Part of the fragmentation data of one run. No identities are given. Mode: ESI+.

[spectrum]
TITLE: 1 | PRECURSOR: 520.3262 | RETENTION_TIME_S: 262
idx & ProductMz & Int. \\
1 & 119.085 & 2 \\
2 & 136.075 & 2 \\
3 & 153.054 & 2 \\
4 & 159.118 & 3 \\
5 & 343.079 & 3 \\
6 & 402.263 & 3 \\
7 & 420.273 & 5 \\
8 & 517.300 & 2 \\
9 & 518.311 & 3 \\
10 & 520.327 & 100 \\

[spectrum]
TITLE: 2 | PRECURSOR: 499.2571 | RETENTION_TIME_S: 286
idx & ProductMz & Int. \\
1 & 251.098 & 5 \\
2 & 269.107 & 29 \\
3 & 270.110 & 4 \\
4 & 287.117 & 55 \\
5 & 288.120 & 6 \\
6 & 305.128 & 100 \\
7 & 306.131 & 12 \\
8 & 323.137 & 11 \\
9 & 499.259 & 12 \\

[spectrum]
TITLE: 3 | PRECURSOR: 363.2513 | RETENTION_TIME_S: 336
idx & ProductMz & Int. \\
1 & 131.088 & 5 \\
2 & 171.030 & 5 \\
3 & 303.148 & 5 \\
4 & 361.196 & 7 \\
5 & 361.234 & 20 \\
6 & 363.249 & 100 \\

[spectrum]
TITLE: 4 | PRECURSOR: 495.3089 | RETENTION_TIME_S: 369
idx & ProductMz & Int. \\
1 & 181.082 & 9 \\
2 & 195.097 & 7 \\
3 & 237.111 & 18 \\
4 & 249.112 & 9 \\
5 & 267.123 & 8 \\
6 & 299.253 & 7 \\
7 & 367.171 & 8 \\
8 & 452.325 & 7 \\
9 & 493.290 & 12 \\
10 & 495.307 & 100 \\

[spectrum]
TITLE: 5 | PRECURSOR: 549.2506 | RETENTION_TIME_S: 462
idx & ProductMz & Int. \\
1 & 223.094 & 4 \\
2 & 421.240 & 8 \\
3 & 433.205 & 4 \\
4 & 478.237 & 8 \\
5 & 493.262 & 7 \\
6 & 521.257 & 34 \\
7 & 522.253 & 15 \\
8 & 523.267 & 5 \\
9 & 535.271 & 3 \\
10 & 549.250 & 100 \\

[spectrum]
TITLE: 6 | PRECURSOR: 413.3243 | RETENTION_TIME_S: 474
idx & ProductMz & Int. \\
1 & 109.102 & 5 \\
2 & 123.042 & 15 \\
3 & 135.115 & 6 \\
4 & 177.165 & 6 \\
5 & 179.105 & 6 \\
6 & 187.147 & 6 \\
7 & 209.075 & 9 \\
8 & 411.198 & 10 \\
9 & 411.327 & 6 \\
10 & 413.325 & 100 \\

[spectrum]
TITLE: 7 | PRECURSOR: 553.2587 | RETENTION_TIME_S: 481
idx & ProductMz & Int. \\
1 & 123.041 & 6 \\
2 & 165.053 & 5 \\
3 & 209.079 & 6 \\
4 & 237.105 & 7 \\
5 & 249.110 & 5 \\
6 & 251.125 & 7 \\
7 & 419.178 & 9 \\
8 & 550.627 & 6 \\
9 & 551.268 & 11 \\
10 & 553.258 & 100 \\

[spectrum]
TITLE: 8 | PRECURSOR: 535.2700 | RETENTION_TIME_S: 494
idx & ProductMz & Int. \\
1 & 137.058 & 3 \\
2 & 195.099 & 3 \\
3 & 237.111 & 5 \\
4 & 251.123 & 3 \\
5 & 255.118 & 3 \\
6 & 353.205 & 2 \\
7 & 463.289 & 2 \\
8 & 476.260 & 5 \\
9 & 533.405 & 2 \\
10 & 535.271 & 100 \\

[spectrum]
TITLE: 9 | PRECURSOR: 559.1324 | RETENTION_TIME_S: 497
idx & ProductMz & Int. \\
1 & 123.042 & 7 \\
2 & 181.081 & 7 \\
3 & 195.100 & 18 \\
4 & 197.079 & 8 \\
5 & 223.093 & 7 \\
6 & 237.110 & 17 \\
7 & 301.213 & 19 \\
8 & 311.149 & 8 \\
9 & 557.301 & 8 \\
10 & 559.134 & 100 \\

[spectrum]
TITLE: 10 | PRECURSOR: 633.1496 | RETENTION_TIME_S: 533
idx & ProductMz & Int. \\
1 & 123.041 & 12 \\
2 & 181.091 & 10 \\
3 & 195.098 & 10 \\
4 & 237.113 & 12 \\
5 & 255.121 & 11 \\
6 & 295.151 & 11 \\
7 & 311.147 & 9 \\
8 & 329.160 & 12 \\
9 & 631.312 & 10 \\
10 & 633.150 & 100 \\

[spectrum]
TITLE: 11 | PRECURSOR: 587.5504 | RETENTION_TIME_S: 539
idx & ProductMz & Int. \\
1 & 123.041 & 11 \\
2 & 137.060 & 7 \\
3 & 181.082 & 5 \\
4 & 193.084 & 6 \\
5 & 197.079 & 5 \\
6 & 209.076 & 5 \\
7 & 237.109 & 5 \\
8 & 311.150 & 7 \\
9 & 329.156 & 8 \\
10 & 587.547 & 100 \\

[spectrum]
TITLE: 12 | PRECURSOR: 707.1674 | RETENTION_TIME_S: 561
idx & ProductMz & Int. \\
1 & 123.042 & 5 \\
2 & 137.058 & 5 \\
3 & 193.084 & 5 \\
4 & 209.078 & 5 \\
5 & 211.096 & 6 \\
6 & 237.112 & 8 \\
7 & 351.177 & 5 \\
8 & 356.070 & 5 \\
9 & 385.183 & 5 \\
10 & 707.168 & 100 \\

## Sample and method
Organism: Rhinoceros unicornis
Mass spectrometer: maXis
Preparation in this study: Fecal samples extracted with standard methanol extraction; Bruker maXis Impact QTOF, C18 reversed-phase UHPLC, positive polarity LC-MS/MS.
Study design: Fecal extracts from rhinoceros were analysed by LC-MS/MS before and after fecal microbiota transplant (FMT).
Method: maXis C18 UHPLC positive
Material: feces
Extract: methanol
Data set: SD Zoo - Rhino FMT - Maxis
